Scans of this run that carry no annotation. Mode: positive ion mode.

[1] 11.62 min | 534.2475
161.0598=0.56
201.0910=0.44
213.0911=0.63
214.0948=0.44
225.0914=0.44
226.0948=0.41
253.0858=0.44
254.0896=0.43
343.0965=0.38
344.1000=1.00

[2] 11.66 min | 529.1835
131.0502=0.25
161.0607=0.28
187.0407=0.27
203.0722=0.34
223.0779=0.24
235.0777=0.22
237.0932=0.22
265.0887=0.27
266.0961=1.00
418.1456=0.54

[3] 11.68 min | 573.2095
186.0652=0.50
189.0524=0.92
213.0891=0.46
215.0683=0.32
245.0791=1.00
334.1185=0.22
409.1635=0.20
425.1945=0.15
455.1836=0.29
499.1758=0.15

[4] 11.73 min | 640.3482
103.0549=0.24
123.0448=0.23
131.0501=1.00
149.0610=0.23
177.0560=0.20
185.0611=0.13
249.0927=0.14
277.0885=0.23
309.1154=0.31
355.1568=0.17

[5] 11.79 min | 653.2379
123.0440=0.32
131.0491=0.18
147.0442=0.41
148.0519=0.28
149.0598=0.22
161.0601=0.26
201.0910=0.41
237.0062=0.19
354.0403=0.46
369.0640=1.00

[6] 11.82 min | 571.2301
188.0448=0.17
189.0523=1.00
201.0524=0.34
215.0681=0.30
259.0941=0.34
311.1280=0.14
312.1301=0.08
313.1344=0.09
314.1377=0.09
405.1680=0.09

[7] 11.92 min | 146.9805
64.9275=1.00
91.0547=0.10
105.9543=0.14
123.9651=0.07

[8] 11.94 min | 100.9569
59.0602=1.00
60.0442=0.23

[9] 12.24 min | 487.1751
145.0659=0.24
147.0452=0.32
161.0606=0.21
264.0802=0.22
291.0677=0.34
292.0759=1.00
293.0838=0.23
372.1034=0.18
400.0981=0.43
413.1066=0.52

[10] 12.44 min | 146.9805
64.9274=1.00
79.0545=0.04
91.0546=0.08
105.0704=0.05
105.9543=0.12
123.9650=0.06

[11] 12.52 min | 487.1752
269.0440=0.27
270.0486=0.35
271.0562=0.10
374.1109=0.11
401.1014=0.10
402.1066=0.36
403.1131=0.19
420.1163=0.07
446.1347=0.15
447.1391=1.00

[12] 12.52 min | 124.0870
64.9274=0.07
83.0607=0.37
87.0705=0.05
96.0447=0.07
124.0876=1.00

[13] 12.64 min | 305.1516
118.0413=0.21
119.0490=0.18
146.0363=0.27
147.0441=1.00
163.9920=0.17
191.9866=0.32
195.0418=0.45
196.9737=0.17
196.9912=0.21
221.0571=0.15

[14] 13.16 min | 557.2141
169.0472=1.00
257.0797=0.17
261.0884=0.13
349.1055=0.13
363.1205=0.20
369.1104=0.13
409.1641=0.19
421.1272=0.86
471.1443=0.14
513.1895=0.17

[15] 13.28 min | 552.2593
225.0900=0.33
226.0941=0.25
239.1054=0.28
240.1098=0.29
250.0957=0.21
266.0904=0.24
267.1009=0.55
268.1049=0.56
323.1273=0.66
324.1311=1.00

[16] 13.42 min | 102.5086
56.9647=1.00
58.0651=0.12

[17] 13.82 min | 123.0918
55.0544=0.08
56.9650=0.08
67.0419=0.05
67.0544=0.06
79.0545=0.11
80.0499=0.04
80.0579=0.05
81.0702=0.14
82.0654=0.34
123.0923=1.00

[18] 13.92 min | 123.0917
55.0542=0.06
56.9647=0.06
67.0415=0.06
67.0541=0.06
79.0540=0.08
80.0492=0.04
80.0574=0.05
81.0697=0.12
82.0649=0.31
123.0915=1.00

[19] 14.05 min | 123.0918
55.0541=0.07
56.9646=0.05
67.0414=0.05
67.0541=0.05
79.0540=0.08
80.0492=0.03
80.0574=0.05
81.0697=0.09
82.0650=0.31
123.0915=1.00

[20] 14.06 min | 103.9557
58.0650=0.40
60.0806=0.42
62.9289=1.00

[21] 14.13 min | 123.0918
55.0541=0.07
56.9647=0.04
67.0416=0.05
67.0541=0.07
79.0540=0.11
80.0493=0.04
80.0573=0.04
81.0697=0.10
82.0650=0.33
123.0915=1.00

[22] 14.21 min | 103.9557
58.0650=0.35
60.0806=0.49
62.9289=1.00

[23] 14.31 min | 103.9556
58.0651=0.37
60.0807=0.41
62.9289=1.00

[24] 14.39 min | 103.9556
58.0651=0.36
60.0806=0.58
60.9576=0.09
62.9289=1.00

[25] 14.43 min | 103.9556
58.0650=0.35
60.0806=0.49
62.9289=1.00

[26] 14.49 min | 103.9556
58.0649=0.37
60.0806=0.61
62.9288=1.00

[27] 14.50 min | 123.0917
55.0541=0.07
65.0385=0.03
67.0415=0.05
67.0541=0.05
79.0540=0.06
80.0492=0.04
80.0574=0.05
81.0697=0.09
82.0650=0.30
123.0915=1.00

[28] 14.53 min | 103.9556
58.0650=0.33
60.0806=0.56
62.9289=1.00
63.0104=0.06

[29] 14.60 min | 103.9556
56.0494=0.06
58.0651=0.37
60.0807=0.63
62.9289=1.00

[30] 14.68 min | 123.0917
55.0541=0.07
65.0383=0.03
67.0414=0.05
67.0540=0.05
79.0540=0.08
80.0492=0.03
80.0573=0.07
81.0697=0.09
82.0649=0.30
123.0915=1.00

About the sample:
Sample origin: Piper
Mass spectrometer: Orbitrap ID-X
Preparation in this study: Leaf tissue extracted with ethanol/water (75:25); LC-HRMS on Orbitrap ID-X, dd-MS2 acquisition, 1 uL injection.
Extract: ethanol/water 75:25
Method: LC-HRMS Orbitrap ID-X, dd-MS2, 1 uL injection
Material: leaf
Study: Piper Plants LC-HRMS Screening
Accession: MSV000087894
